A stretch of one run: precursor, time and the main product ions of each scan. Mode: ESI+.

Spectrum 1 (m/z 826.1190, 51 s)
# small peaks [<5%]
189.0746 540.0067
# mid-size peaks [5-30%]
205.0971 623.0325
# big peaks [>30%]
188.0703 622.0288

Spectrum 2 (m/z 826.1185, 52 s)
# small peaks [<5%]
146.0598 189.0737 540.0039
# mid-size peaks [5-30%]
205.0966 623.0312
# big peaks [>30%]
188.0704 622.0288

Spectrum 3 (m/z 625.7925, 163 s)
# small peaks [<5%]
136.0758 331.9553 393.9674 413.9757 455.9867 477.9861 478.9924 542.0104 559.0217
# mid-size peaks [5-30%]
540.0051 541.0114 624.0339
# big peaks [>30%]
622.0290 623.0317

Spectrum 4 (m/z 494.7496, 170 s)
# mid-size peaks [5-30%]
86.1089 120.0824 126.0543 129.1122 136.0754 155.0810 156.0741 172.1137 175.1212 184.1089 201.0644 208.0988 215.1068 230.0809 240.1402 243.1308 257.1617 258.1656 269.0864 306.1454 309.1107 350.1139 353.1551 386.0608 387.1512 417.2042
# big peaks [>30%]
187.1069 213.1235

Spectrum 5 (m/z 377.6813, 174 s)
# small peaks [<5%]
86.0959 116.0698 136.0762 150.0651 183.1074 194.0969 197.0955 247.1085 248.1165 249.1011 289.0894 295.1013 338.1398 360.1299
# mid-size peaks [5-30%]
84.0845 110.0714 122.0722 166.0598 196.0887 306.1194 320.1383 325.1332 366.1413 367.1784
# big peaks [>30%]
167.0934 178.0604 195.0877 324.1302

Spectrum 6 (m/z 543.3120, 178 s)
# small peaks [<5%]
143.1175 187.1436 201.1140 213.1596 294.1917 376.0497 413.1826
# mid-size peaks [5-30%]
116.0743 130.0856 136.0771 155.1191 183.1140 198.0858 215.1380 228.1668 229.1350 242.1516 243.1020 283.1738 305.1832 308.0688 314.1362 316.1888 341.2225 411.1974
# big peaks [>30%]
200.1387 203.1017 228.1329

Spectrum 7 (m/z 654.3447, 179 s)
# small peaks [<5%]
110.0735 113.0697 120.0759 121.0896 249.1218 277.1239 302.1316 317.1484 369.2127 397.2107 417.2200 524.2748 557.3190 622.0267 623.0226
# mid-size peaks [5-30%]
155.0830 187.0711 197.1262 240.1354 243.1346 256.1322 261.1427 285.1251 318.1646 416.2199
# big peaks [>30%]
212.1402 284.1253 415.2179

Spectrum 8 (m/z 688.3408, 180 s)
# mid-size peaks [5-30%]
102.0576 129.1036 185.0911 187.0705 203.1020 211.1428 221.1131 244.0927 250.1255 284.1201 339.2375 399.2269 412.1785 426.2308 440.2259 468.2807 481.7531 490.7585 491.2540 614.2795 633.2938
# big peaks [>30%]
120.0797 183.1490 249.1227 277.1172 550.2890 550.7884 632.2884

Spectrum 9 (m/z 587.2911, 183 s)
# big peaks [>30%]
119.0785 136.0762 159.1120 165.0518 173.1246 199.0755 201.1220 210.0972 211.1137 211.1432 217.0829 218.1495 229.1133 231.0976 232.0818 235.1471 243.1341 247.1102 256.1632 262.1171 327.1652 328.1454 349.0852 357.6791 440.2252 543.2505 544.2590 558.0302

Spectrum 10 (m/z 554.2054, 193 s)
# mid-size peaks [5-30%]
182.0967 184.1055
# big peaks [>30%]
183.1024

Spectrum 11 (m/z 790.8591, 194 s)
# mid-size peaks [5-30%]
102.0555 120.0795 157.0632 185.0544 199.0701 217.0993 226.0825 227.0674 242.1469 245.0919 258.1439 263.1016 275.1700 374.1313 388.2507 447.1535 465.1577 506.1874 561.3025 659.3660 708.2455 774.3947 775.4015 781.8471
# big peaks [>30%]
216.0981 244.0922 391.1608 560.3035

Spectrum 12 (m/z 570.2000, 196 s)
# small peaks [<5%]
120.0788 127.0323 136.0765 171.1113 197.1288 199.0995 199.1833 201.1112 227.1349 229.1206 242.1425 245.0818 261.1478 277.1543
# mid-size peaks [5-30%]
182.0963 184.1053 186.1048
# big peaks [>30%]
183.1025

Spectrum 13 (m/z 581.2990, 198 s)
# small peaks [<5%]
101.0725 121.0838 173.1258 186.0886 187.0725 200.1026 219.1462 226.1687 242.1992 253.1658 296.1223 296.2097 314.1360 375.1995 482.2710
# mid-size peaks [5-30%]
225.1705 231.1125 265.1541 269.1587 270.1914 283.1581 313.2339 340.6716 368.1908 386.2217 565.3055
# big peaks [>30%]
120.0810 385.2202

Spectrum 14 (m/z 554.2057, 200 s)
# small peaks [<5%]
198.1200
# mid-size peaks [5-30%]
182.0962 184.1062 197.1177
# big peaks [>30%]
183.1024

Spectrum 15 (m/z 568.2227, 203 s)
# small peaks [<5%]
136.0771 182.0939
# mid-size peaks [5-30%]
183.1019 196.1118 198.1210
# big peaks [>30%]
197.1181

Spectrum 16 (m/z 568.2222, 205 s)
# small peaks [<5%]
183.1020
# mid-size peaks [5-30%]
196.1116 198.1213
# big peaks [>30%]
197.1181

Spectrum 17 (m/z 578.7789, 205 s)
# small peaks [<5%]
86.0982 129.1021 130.0627 136.0752 171.1096 175.1211 197.1197 299.0999 304.1132
# mid-size peaks [5-30%]
120.0809 141.1036 156.1002 159.0908 183.1036 184.1016 202.1238 217.1177 229.1174 283.1430 286.1048 286.1377 314.1348 316.1625 333.1860 344.1431 401.1642 462.2321
# big peaks [>30%]
201.1232

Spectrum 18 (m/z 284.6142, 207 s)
# small peaks [<5%]
92.0548 118.0646 121.0277 128.0537 132.0446 144.0828 148.0362 159.0671 168.0870 170.0997 171.0995 172.0390 199.1247 212.1058 225.1051
# mid-size peaks [5-30%]
99.0631 120.0439 130.0655 169.0901 181.0835 182.0959 184.1071 196.1120 198.1228 200.1047 215.1303
# big peaks [>30%]
183.1024 197.1179

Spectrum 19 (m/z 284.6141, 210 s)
# small peaks [<5%]
135.0808 146.0577 149.0567 169.0889 190.1330 201.1092 211.1304 212.1053 220.1427
# mid-size peaks [5-30%]
99.0630 120.0450 148.0386 149.0968 163.0750 164.0817 165.0896 177.0900 182.0959 184.1068 189.1269 191.1071 196.1102 198.1224 200.1047 215.1287 219.1371
# big peaks [>30%]
183.1026 197.1180

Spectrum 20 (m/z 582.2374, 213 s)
# small peaks [<5%]
196.1108 198.1225 456.2780
# mid-size peaks [5-30%]
210.1269 212.1374
# big peaks [>30%]
197.1171 211.1335

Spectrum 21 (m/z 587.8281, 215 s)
# small peaks [<5%]
86.0977 116.0695 155.0841 169.1333 175.1186 196.1100 199.1244 213.1504 214.1531 246.1131 247.1307 283.1509 311.1278 339.1790 344.1190 457.2018 567.1596 571.2184
# mid-size peaks [5-30%]
120.0837 136.0767 183.1011 187.1418 198.1193 211.1333 212.1355 228.1370 558.0140
# big peaks [>30%]
197.1178

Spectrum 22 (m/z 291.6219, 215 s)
# small peaks [<5%]
98.0615 107.0728 121.0503 151.0899 164.0691 166.0761 176.1000 194.0930 195.1030 215.1207 216.1305 228.1380
# mid-size peaks [5-30%]
120.0799 148.0377 182.0996 184.1119 196.1130 198.1196 199.1220 210.1247 211.1346 212.1028 212.1366 214.1230 229.1429
# big peaks [>30%]
106.0705 183.1022 197.1182

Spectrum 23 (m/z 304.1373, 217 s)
# small peaks [<5%]
103.0553 155.0837 181.0878 184.1055 230.1159 246.1492
# mid-size peaks [5-30%]
120.0800 146.0601 182.0934 183.1022 196.1111 198.1212 211.1337 228.1375
# big peaks [>30%]
197.1176

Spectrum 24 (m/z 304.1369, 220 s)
# small peaks [<5%]
118.0648 120.0812 148.0380 155.0834 181.0860 184.1055 229.1402 230.1164
# mid-size peaks [5-30%]
146.0591 182.0942 183.1005 196.1120 198.1205 228.1374
# big peaks [>30%]
197.1173

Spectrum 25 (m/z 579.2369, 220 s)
# small peaks [<5%]
120.0789 454.2585
# mid-size peaks [5-30%]
182.0930 184.1044 197.1158 210.1262 212.1362 482.2515
# big peaks [>30%]
183.1022 211.1325

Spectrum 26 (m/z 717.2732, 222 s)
# mid-size peaks [5-30%]
86.0956 110.0709 132.0092 136.0765 180.0993 184.1057 197.1203 198.1139 200.0668 206.0726 211.1373 226.0791 241.0930 287.0936 306.1093 323.1150 500.1571 578.2404 607.2006
# big peaks [>30%]
174.1009 176.0792 183.1016 201.1143 234.0686 279.1340 305.1061 628.2226 717.2709

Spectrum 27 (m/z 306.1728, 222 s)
# mid-size peaks [5-30%]
97.0661 113.0591 139.0583 146.0589 149.0942 157.0987 165.1265 166.0745 175.1098 182.0970 184.0838 184.1086 186.0609 193.0955 193.1237 196.1086 198.1243 199.0832 212.1010 222.0878 222.1278 228.1367 229.1398 262.1390 289.1498
# big peaks [>30%]
147.1174 183.1023 197.1189

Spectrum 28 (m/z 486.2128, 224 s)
# small peaks [<5%]
110.0712 156.0758
# mid-size peaks [5-30%]
182.0962 184.1064 438.2943 484.3014
# big peaks [>30%]
183.1022

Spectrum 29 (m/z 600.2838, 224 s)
# small peaks [<5%]
147.1130 149.0621 171.1124 180.1051 182.0966 184.1059 195.1085 201.1221 202.0861 215.1156 227.1165 235.1312 241.0926 245.1304 277.1163 504.3282 600.2823
# mid-size peaks [5-30%]
115.0592 136.0757 183.1013 197.1219 210.1284 211.0978 212.1365 503.3223
# big peaks [>30%]
114.0557 211.1342 502.3156

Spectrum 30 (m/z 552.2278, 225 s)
# small peaks [<5%]
110.0696 136.0783 141.1014 147.1152 166.0651 173.1269 186.1253 196.1124 207.1226 234.1251 251.1501 252.1033 458.2473 473.2276
# mid-size peaks [5-30%]
182.0964 184.1032 187.1435 197.1181 198.1214 211.1336 212.1371 235.1181 457.2422 471.2632 473.2720 474.2778
# big peaks [>30%]
183.1030 472.2695

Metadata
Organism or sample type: Mus musculus
MS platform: impact
Study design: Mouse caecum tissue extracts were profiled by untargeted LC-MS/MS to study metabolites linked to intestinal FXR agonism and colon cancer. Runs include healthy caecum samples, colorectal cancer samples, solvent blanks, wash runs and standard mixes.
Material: caecum tissue
Method: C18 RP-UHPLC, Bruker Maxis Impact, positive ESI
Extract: methanol-water (1:1)
Health: healthy
Study: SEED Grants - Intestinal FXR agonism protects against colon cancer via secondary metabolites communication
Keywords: SEED Grants, Mouse, GNPS, Metabolomics
Accession: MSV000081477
